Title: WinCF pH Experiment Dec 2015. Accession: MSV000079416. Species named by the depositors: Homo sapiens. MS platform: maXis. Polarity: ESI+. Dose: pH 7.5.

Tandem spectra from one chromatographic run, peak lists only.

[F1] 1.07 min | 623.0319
Major [30-100%]: 130.085 / 147.119 / 152.060 / 162.046 / 182.964 / 210.008 / 295.155 / 366.132 / 375.880 / 402.933 / 455.970 / 456.959 / 461.988 / 516.581 / 539.965 / 540.004 / 557.998 | Moderate [5-30%]: 310.035 / 353.959 / 359.810 / 360.878 / 378.846 / 475.977 / 477.996 / 526.935 / 596.856

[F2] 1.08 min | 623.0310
Major [30-100%]: 112.054 / 116.069 / 118.086 / 131.005 / 216.131 / 266.005 / 267.937 / 269.945 / 280.895 / 286.123 / 294.930 / 295.162 / 295.189 / 312.040 / 331.957 / 363.227 / 368.814 / 410.019 / 416.797 / 445.935 / 469.879 / 477.984 / 531.622 / 540.007 / 540.991 / 545.992 / 577.266 / 623.025

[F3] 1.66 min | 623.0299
Major [30-100%]: 118.069 / 137.050 / 175.106 / 188.073 / 192.885 / 206.091 / 210.048 / 319.053 / 319.984 / 335.120 / 385.921 / 386.007 / 388.993 / 418.902 / 446.804 / 452.174 / 459.939 / 475.979 / 476.018 / 478.000 / 478.972 / 484.933 / 516.482 / 539.995 / 540.048 / 541.010 / 558.000 / 623.022

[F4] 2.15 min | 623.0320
Major [30-100%]: 173.110 / 195.050 / 357.999 / 371.971 / 415.958 / 416.964 / 469.840 / 519.912 / 540.007 / 540.991 / 602.015 / 621.145 / 623.024 | Moderate [5-30%]: 220.012 / 247.923 / 287.935 / 309.856 / 331.201 / 332.211 / 354.921 / 391.479 / 413.977 / 424.790 / 460.169 / 482.577 / 530.006 / 558.014 / 618.150

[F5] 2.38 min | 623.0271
Major [30-100%]: 112.048 / 115.039 / 125.986 / 150.081 / 269.929 / 318.840 / 369.017 / 397.948 / 400.844 / 413.989 / 424.020 / 427.877 / 431.053 / 451.118 / 462.210 / 496.892 / 540.003 / 614.857 / 623.028 | Moderate [5-30%]: 211.130 / 287.939 / 298.931 / 397.052 / 465.026 / 477.003 / 492.122 / 520.996 / 600.849

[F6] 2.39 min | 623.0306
Major [30-100%]: 175.119 / 181.161 / 227.847 / 263.017 / 383.947 / 410.961 / 414.956 / 424.913 / 477.990 / 486.993 / 525.192 / 540.008 / 623.030 | Moderate [5-30%]: 311.250 / 318.847 / 331.946 / 386.878 / 455.965 / 465.163 / 538.164 / 600.469 / 615.621 / 621.252

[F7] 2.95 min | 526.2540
Major [30-100%]: 342.164 / 343.168 | Moderate [5-30%]: 127.086 / 137.055 / 152.087 / 155.081 / 186.131 / 189.118 / 210.091 / 213.111 / 245.113 / 246.114 / 286.112 / 286.138 / 290.156 / 311.180 / 317.677 / 320.685 / 355.682 / 357.168 / 376.686 / 379.225 / 383.683 / 414.205 / 442.198 / 449.211 / 451.206 / 470.659

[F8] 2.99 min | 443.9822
Major [30-100%]: 129.098 / 227.147 | Moderate [5-30%]: 165.092 / 167.047 / 175.109 / 183.063 / 184.043 / 185.126 / 187.105 / 190.125 / 206.137 / 213.161 / 214.130 / 228.142 / 229.142 / 231.154 / 248.114 / 274.146 / 286.127 / 298.172 / 299.165 / 300.049 / 304.175 / 328.214 / 335.680 / 372.899 / 422.719 / 428.222

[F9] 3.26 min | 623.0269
Major [30-100%]: 332.878 / 337.102 / 410.075 / 410.171 / 422.825 / 438.860 / 446.871 / 472.787 / 477.993 / 539.992 / 550.017 / 558.009 / 621.009 / 623.023 | Moderate [5-30%]: 187.098 / 241.022 / 275.972 / 293.211 / 308.004 / 338.893 / 343.173 / 355.921 / 383.161 / 386.151 / 456.967 / 465.918 / 485.980 / 501.359

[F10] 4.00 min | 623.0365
Major [30-100%]: 112.048 / 116.041 / 142.944 / 155.075 / 226.978 / 301.090 / 301.163 / 307.091 / 329.254 / 337.109 / 385.972 / 387.935 / 400.204 / 416.859 / 416.989 / 431.900 / 453.973 / 454.842 / 472.127 / 477.977 / 479.887 / 494.578 / 494.945 / 495.387 / 539.993 / 541.926 / 577.153 / 623.034

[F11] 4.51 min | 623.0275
Major [30-100%]: 112.052 / 119.056 / 185.167 / 233.074 / 256.166 / 282.123 / 289.141 / 297.040 / 323.940 / 360.237 / 364.205 / 383.087 / 392.026 / 405.299 / 408.808 / 437.179 / 460.045 / 461.167 / 470.237 / 477.972 / 488.020 / 514.140 / 526.985 / 538.045 / 540.007 / 541.944 / 543.111 / 598.338

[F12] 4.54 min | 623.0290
Major [30-100%]: 115.034 / 130.067 / 214.157 / 219.137 / 248.132 / 273.721 / 282.059 / 332.015 / 353.028 / 366.234 / 437.192 / 540.019 / 562.314 / 623.023 | Moderate [5-30%]: 120.075 / 194.074 / 232.064 / 292.912 / 310.963 / 360.233 / 361.131 / 374.802 / 422.302 / 437.158 / 533.975 / 544.251 / 557.996 / 621.188

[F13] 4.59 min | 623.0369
Major [30-100%]: 120.082 / 133.086 / 143.113 / 175.112 / 215.054 / 223.110 / 233.160 / 245.052 / 246.907 / 294.143 / 327.324 / 337.108 / 338.773 / 351.246 / 375.007 / 412.964 / 427.031 / 438.199 / 453.063 / 478.960 / 479.178 / 480.236 / 487.828 / 488.307 / 500.925 / 522.796 / 530.923 / 548.030

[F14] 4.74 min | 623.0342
Major [30-100%]: 115.035 / 116.069 / 136.061 / 152.050 / 182.072 / 193.079 / 209.076 / 213.114 / 224.136 / 312.002 / 337.081 / 379.901 / 406.890 / 424.681 / 437.200 / 446.151 / 455.296 / 481.247 / 495.233 / 503.862 / 507.922 / 511.135 / 523.660 / 550.868 / 554.532 / 557.978 / 583.917 / 621.365

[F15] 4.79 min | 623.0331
Major [30-100%]: 81.914 / 120.071 / 197.041 / 225.003 / 245.117 / 260.169 / 283.149 / 319.864 / 338.217 / 343.156 / 377.996 / 380.233 / 423.072 / 437.167 / 469.246 / 477.959 / 481.229 / 489.722 / 492.255 / 492.912 / 496.906 / 536.907 / 539.995 / 557.987 / 563.221 / 614.681 / 615.336 / 623.032

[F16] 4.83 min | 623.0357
Major [30-100%]: 169.088 / 189.113 / 195.087 / 213.111 / 215.130 / 231.088 / 259.137 / 265.147 / 332.157 / 332.911 / 336.898 / 340.168 / 385.172 / 395.170 / 414.982 / 437.168 / 437.197 / 470.164 / 477.973 / 485.714 / 498.907 / 505.080 / 539.981 / 540.015 / 542.000 / 554.948 / 592.121 / 623.041

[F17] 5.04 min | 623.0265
Major [30-100%]: 102.053 / 170.965 / 206.974 / 211.139 / 245.095 / 252.167 / 264.138 / 282.273 / 283.092 / 322.208 / 355.210 / 377.177 / 386.821 / 428.063 / 430.835 / 433.199 / 437.182 / 457.270 / 460.921 / 476.987 / 486.854 / 488.970 / 496.193 / 504.290 / 539.993 / 547.992 / 558.015 / 605.343

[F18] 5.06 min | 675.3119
Major [30-100%]: 437.195 | Moderate [5-30%]: 109.096 / 115.037 / 143.123 / 147.074 / 164.924 / 185.156 / 187.071 / 247.191 / 252.135 / 260.194 / 261.107 / 283.303 / 286.174 / 301.211 / 315.188 / 317.188 / 324.155 / 337.110 / 342.979 / 437.242 / 438.208 / 439.206 / 494.383 / 499.000 / 524.233 / 529.064 / 532.866

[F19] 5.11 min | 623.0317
Major [30-100%]: 125.067 / 203.100 / 207.138 / 220.139 / 223.131 / 281.049 / 292.158 / 329.175 / 335.204 / 337.107 / 360.256 / 364.760 / 455.983 / 466.147 / 476.002 / 481.138 / 482.089 / 488.307 / 505.228 / 506.167 / 513.096 / 521.279 / 538.951 / 539.292 / 540.040 / 557.100 / 559.040 / 623.039

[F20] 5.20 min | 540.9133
Major [30-100%]: 352.945 / 354.941 / 355.946 / 379.033 / 380.022 / 381.028 / 538.903 / 540.912 | Moderate [5-30%]: 110.068 / 120.084 / 121.027 / 200.954 / 202.947 / 210.068 / 271.107 / 274.026 / 275.029 / 283.059 / 285.959 / 298.932 / 313.209 / 353.003 / 353.948 / 354.873 / 355.431 / 381.277 / 384.038 / 538.934

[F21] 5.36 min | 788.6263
Major [30-100%]: 184.073 | Moderate [5-30%]: 159.089 / 185.074 / 187.025 / 193.007 / 199.181 / 217.067 / 219.108 / 223.166 / 255.162 / 300.149 / 341.288 / 349.159 / 361.151 / 363.197 / 365.132 / 372.151 / 391.707 / 437.196 / 449.178 / 502.020 / 544.753 / 605.518 / 605.555 / 617.024 / 700.124 / 740.180 / 786.596

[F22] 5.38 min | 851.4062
Major [30-100%]: 437.192 | Moderate [5-30%]: 104.101 / 136.061 / 136.077 / 148.122 / 180.982 / 184.071 / 198.859 / 204.076 / 231.076 / 326.174 / 438.190 / 438.232 / 439.176 / 441.012 / 539.158 / 550.396 / 551.012 / 575.826 / 592.876 / 599.020 / 637.833 / 650.908 / 690.824 / 717.500 / 776.994 / 812.880 / 830.500

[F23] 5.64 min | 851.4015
Major [30-100%]: 437.189 | Moderate [5-30%]: 143.058 / 176.058 / 184.074 / 204.084 / 207.991 / 214.040 / 233.098 / 282.136 / 326.180 / 346.874 / 365.280 / 373.180 / 380.113 / 384.739 / 385.223 / 435.182 / 438.199 / 438.257 / 440.179 / 453.464 / 454.201 / 495.236 / 523.268 / 596.628 / 622.884 / 651.211 / 808.005

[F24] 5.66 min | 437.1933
Major [30-100%]: 437.190 | Moderate [5-30%]: 98.972 / 119.084 / 121.097 / 139.066 / 140.139 / 168.071 / 168.819 / 179.142 / 191.095 / 222.217 / 230.137 / 233.059 / 244.069 / 244.965 / 257.154 / 267.997 / 289.135 / 291.204 / 294.057 / 298.166 / 299.200 / 303.113 / 320.295 / 337.265 / 373.315 / 411.200 / 422.663

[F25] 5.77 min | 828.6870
Major [30-100%]: 184.071 | Moderate [5-30%]: 143.011 / 221.152 / 230.107 / 236.147 / 264.267 / 265.276 / 277.143 / 305.898 / 318.280 / 385.378 / 395.269 / 417.220 / 430.048 / 437.183 / 438.204 / 501.268 / 504.785 / 518.985 / 565.512 / 565.578 / 620.234 / 632.638 / 643.767 / 648.638 / 665.900 / 690.386 / 746.837

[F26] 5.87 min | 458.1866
Major [30-100%]: 319.192 / 337.202 | Moderate [5-30%]: 116.081 / 118.997 / 119.081 / 120.086 / 125.011 / 136.921 / 151.093 / 162.946 / 165.046 / 171.097 / 207.065 / 207.105 / 226.241 / 229.073 / 248.972 / 303.167 / 303.211 / 320.198 / 321.194 / 323.203 / 337.274 / 338.195 / 338.218 / 343.151 / 355.212 / 356.178

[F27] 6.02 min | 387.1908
Major [30-100%]: 175.014 | Moderate [5-30%]: 93.072 / 101.058 / 109.032 / 147.118 / 169.021 / 170.855 / 176.018 / 177.014 / 181.019 / 183.112 / 184.071 / 189.135 / 212.948 / 217.114 / 226.050 / 227.043 / 230.912 / 231.076 / 240.264 / 243.079 / 245.176 / 264.270 / 275.062 / 283.112 / 292.297 / 331.130 / 333.148

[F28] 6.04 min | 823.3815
Major [30-100%]: 437.189 | Moderate [5-30%]: 104.107 / 135.001 / 153.040 / 179.142 / 185.073 / 202.102 / 214.128 / 235.103 / 290.086 / 303.119 / 313.229 / 324.739 / 345.222 / 363.156 / 405.268 / 409.166 / 410.181 / 411.253 / 413.272 / 438.025 / 438.195 / 439.201 / 440.533 / 441.071 / 527.087 / 647.298 / 664.239

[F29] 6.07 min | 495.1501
Major [30-100%]: 184.071 / 495.152 | Moderate [5-30%]: 104.105 / 120.089 / 124.996 / 139.073 / 149.130 / 181.055 / 187.001 / 243.083 / 247.048 / 252.006 / 257.094 / 266.096 / 295.159 / 298.977 / 303.126 / 319.143 / 334.168 / 340.121 / 342.939 / 353.803 / 421.185 / 424.206 / 437.199 / 445.974 / 459.170 / 461.172

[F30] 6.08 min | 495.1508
Major [30-100%]: 495.148 | Moderate [5-30%]: 104.108 / 124.991 / 141.901 / 142.933 / 149.132 / 164.921 / 184.075 / 195.001 / 245.223 / 304.145 / 311.185 / 314.222 / 315.089 / 329.991 / 335.223 / 345.112 / 348.294 / 359.027 / 365.129 / 374.826 / 377.069 / 391.106 / 392.090 / 438.195 / 459.177 / 477.295 / 493.249

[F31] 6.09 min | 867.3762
Major [30-100%]: 453.164 / 454.172 | Moderate [5-30%]: 119.102 / 168.105 / 265.098 / 295.207 / 374.237 / 418.476 / 425.390 / 437.203 / 437.272 / 438.201 / 445.215 / 451.254 / 454.372 / 455.172 / 457.024 / 457.199 / 504.353 / 507.093 / 554.682 / 555.066 / 578.870 / 605.534 / 608.036 / 669.260 / 715.841 / 732.053

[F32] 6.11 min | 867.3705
Major [30-100%]: 453.167 / 454.167 | Moderate [5-30%]: 437.183 / 455.167 / 456.178 | Minor [0-5%]: 186.042 / 403.233

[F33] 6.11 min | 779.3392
Major [30-100%]: 437.191 / 438.195 | Moderate [5-30%]: 184.067 / 184.087 / 216.096 / 234.972 / 282.277 / 303.978 / 307.140 / 319.231 / 360.034 / 364.309 / 364.844 / 365.128 / 365.223 / 366.311 / 401.192 / 409.179 / 439.198 / 440.324 / 478.316 / 483.264 / 494.198 / 521.138 / 546.500 / 684.663 / 704.931 / 720.753

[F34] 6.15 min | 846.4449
Major [30-100%]: 415.205 / 437.194 | Moderate [5-30%]: 118.982 / 119.086 / 135.082 / 136.058 / 150.054 / 184.073 / 185.083 / 199.114 / 217.111 / 242.095 / 253.118 / 277.110 / 281.123 / 281.149 / 295.098 / 330.088 / 416.088 / 416.214 / 430.361 / 432.262 / 437.055 / 438.200 / 641.116 / 659.064 / 702.099 / 739.088

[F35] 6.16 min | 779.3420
Major [30-100%]: 365.135 / 437.190 | Moderate [5-30%]: 115.032 / 127.058 / 137.055 / 176.116 / 184.071 / 258.181 / 362.232 / 366.150 / 366.273 / 366.726 / 367.095 / 367.148 / 423.162 / 424.172 / 438.198 / 439.208 / 440.220 / 468.988 / 497.233 / 513.145 / 526.205 / 589.063 / 589.159 / 595.842 / 598.499 / 606.164

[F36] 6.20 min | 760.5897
Major [30-100%]: 184.072 | Moderate [5-30%]: 104.106 / 185.076 / 420.411 / 437.192 / 437.273 / 758.577 | Minor [0-5%]: 124.907 / 124.994 / 168.056 / 281.066 / 337.096 / 344.218 / 421.190 / 438.205 / 473.218 / 508.196 / 547.287 / 618.528 / 637.233

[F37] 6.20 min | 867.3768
Major [30-100%]: 453.167 / 454.174 | Moderate [5-30%]: 143.057 / 305.176 / 313.274 / 338.101 / 342.299 / 375.089 / 390.742 / 436.280 / 437.193 / 437.294 / 438.190 / 449.285 / 454.301 / 455.178 / 455.297 / 456.188 / 488.159 / 515.870 / 552.522 / 554.837 / 577.346 / 606.545 / 623.328 / 648.503 / 737.054 / 757.120

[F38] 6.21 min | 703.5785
Major [30-100%]: 184.071 | Moderate [5-30%]: 93.076 / 104.107 / 105.110 / 124.994 / 133.077 / 166.065 / 172.066 / 183.115 / 185.069 / 197.223 / 210.121 / 212.155 / 291.191 / 293.179 / 337.110 / 383.397 / 385.170 / 423.171 / 437.199 / 438.191 / 467.983 / 474.911 / 573.093 / 589.152 / 600.906 / 612.152 / 659.301

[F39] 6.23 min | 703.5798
Major [30-100%]: 184.071 | Moderate [5-30%]: 115.039 / 144.073 / 167.142 / 185.075 / 186.072 / 249.243 / 304.176 / 313.271 / 314.032 / 316.174 / 337.098 / 371.845 / 384.826 / 391.244 / 398.878 / 406.117 / 419.014 / 437.182 / 437.201 / 438.196 / 455.213 / 493.403 / 518.677 / 528.247 / 566.250 / 601.334 / 700.126

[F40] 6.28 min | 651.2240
Major [30-100%]: 337.102 | Moderate [5-30%]: 171.110 / 242.120 / 261.026 / 271.169 / 272.260 / 308.989 / 335.229 / 337.034 / 338.107 / 339.106 / 389.045 / 394.874 / 402.467 / 402.962 / 429.215 / 437.191 / 438.183 / 447.764 / 448.846 / 452.852 / 484.405 / 515.905 / 529.783 / 543.334 / 547.401 / 591.904 / 649.169

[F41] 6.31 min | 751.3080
Major [30-100%]: 337.101 / 437.193 / 438.196 | Moderate [5-30%]: 338.104 / 439.194 | Minor [0-5%]: 339.105

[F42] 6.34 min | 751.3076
Major [30-100%]: 337.102 / 437.191 / 438.198 | Moderate [5-30%]: 338.106 / 339.109 / 439.197

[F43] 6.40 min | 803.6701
Major [30-100%]: 184.071 / 437.192 | Moderate [5-30%]: 112.893 / 177.109 / 185.038 / 185.077 / 240.856 / 390.230 / 391.197 / 391.250 / 392.330 / 415.221 / 421.213 / 437.521 / 438.182 / 446.343 / 458.202 / 475.199 / 476.262 / 504.281 / 538.369 / 543.339 / 546.012 / 697.482 / 705.242 / 707.805 / 727.455 / 800.127

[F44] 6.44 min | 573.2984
Major [30-100%]: 155.009 / 313.272 / 314.274 | Moderate [5-30%]: 98.983 / 109.026 / 109.044 / 135.077 / 150.061 / 156.015 / 164.929 / 165.130 / 190.107 / 221.217 / 225.009 / 242.271 / 290.001 / 309.717 / 311.963 / 313.331 / 317.066 / 365.146 / 395.324 / 419.147 / 433.729 / 437.183 / 445.021 / 451.140 / 478.338

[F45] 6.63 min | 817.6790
Major [30-100%]: 184.069 | Moderate [5-30%]: 104.104 / 185.072 / 207.999 / 407.167 / 480.299 / 518.330 / 817.683 | Minor [0-5%]: 200.052 / 206.086 / 251.079 / 309.115 / 339.271 / 372.681 / 420.181 / 442.270 / 451.198 / 465.263 / 755.128

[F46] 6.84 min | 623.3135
Major [30-100%]: 176.990 / 184.071 / 283.020 / 321.226 / 341.303 / 365.135 | Moderate [5-30%]: 104.105 / 137.134 / 164.921 / 187.142 / 279.102 / 299.155 / 304.119 / 317.220 / 327.230 / 337.199 / 341.217 / 349.170 / 352.185 / 366.149 / 367.323 / 386.343 / 418.947 / 443.225 / 468.781 / 476.817 / 559.377 / 623.321

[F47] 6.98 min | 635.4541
Major [30-100%]: 337.202 / 355.212 / 365.132 / 581.241 | Moderate [5-30%]: 133.067 / 165.112 / 177.104 / 184.073 / 188.106 / 191.100 / 193.126 / 242.281 / 282.928 / 291.229 / 321.238 / 323.248 / 338.206 / 338.224 / 339.175 / 339.206 / 356.220 / 366.143 / 373.222 / 373.268 / 419.045 / 525.181 / 582.245 / 635.448

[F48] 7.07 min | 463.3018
Major [30-100%]: 463.300 | Moderate [5-30%]: 93.068 / 126.096 / 133.086 / 140.070 / 156.079 / 157.097 / 165.115 / 184.071 / 192.963 / 214.015 / 215.139 / 240.030 / 254.043 / 283.173 / 287.188 / 310.182 / 313.239 / 325.205 / 332.320 / 337.150 / 364.320 / 371.255 / 377.216 / 387.252 / 419.270 / 420.182 / 448.534

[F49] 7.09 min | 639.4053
Major [30-100%]: 184.071 / 581.245 / 639.406 | Moderate [5-30%]: 146.973 / 193.002 / 245.136 / 275.162 / 301.181 / 310.304 / 333.206 / 333.282 / 334.826 / 335.133 / 336.141 / 341.299 / 342.292 / 343.213 / 345.085 / 361.163 / 365.129 / 366.131 / 454.249 / 461.242 / 495.247 / 525.168 / 526.179 / 605.823 / 637.311

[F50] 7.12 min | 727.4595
Major [30-100%]: 184.072 / 727.463 | Moderate [5-30%]: 105.114 / 114.132 / 138.051 / 167.102 / 185.077 / 206.092 / 221.129 / 239.242 / 290.262 / 292.229 / 315.170 / 336.246 / 337.202 / 358.752 / 415.270 / 417.257 / 420.169 / 431.075 / 459.492 / 553.035 / 585.580 / 599.010 / 603.065 / 657.361 / 666.484 / 725.457

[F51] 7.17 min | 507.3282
Major [30-100%]: 507.328 | Moderate [5-30%]: 93.072 / 97.098 / 104.101 / 146.000 / 148.081 / 155.023 / 159.109 / 163.090 / 184.061 / 199.089 / 202.070 / 214.117 / 217.111 / 231.096 / 235.133 / 268.302 / 277.203 / 301.149 / 307.206 / 341.294 / 382.294 / 443.261 / 461.262 / 462.206 / 463.258 / 487.362 / 505.611
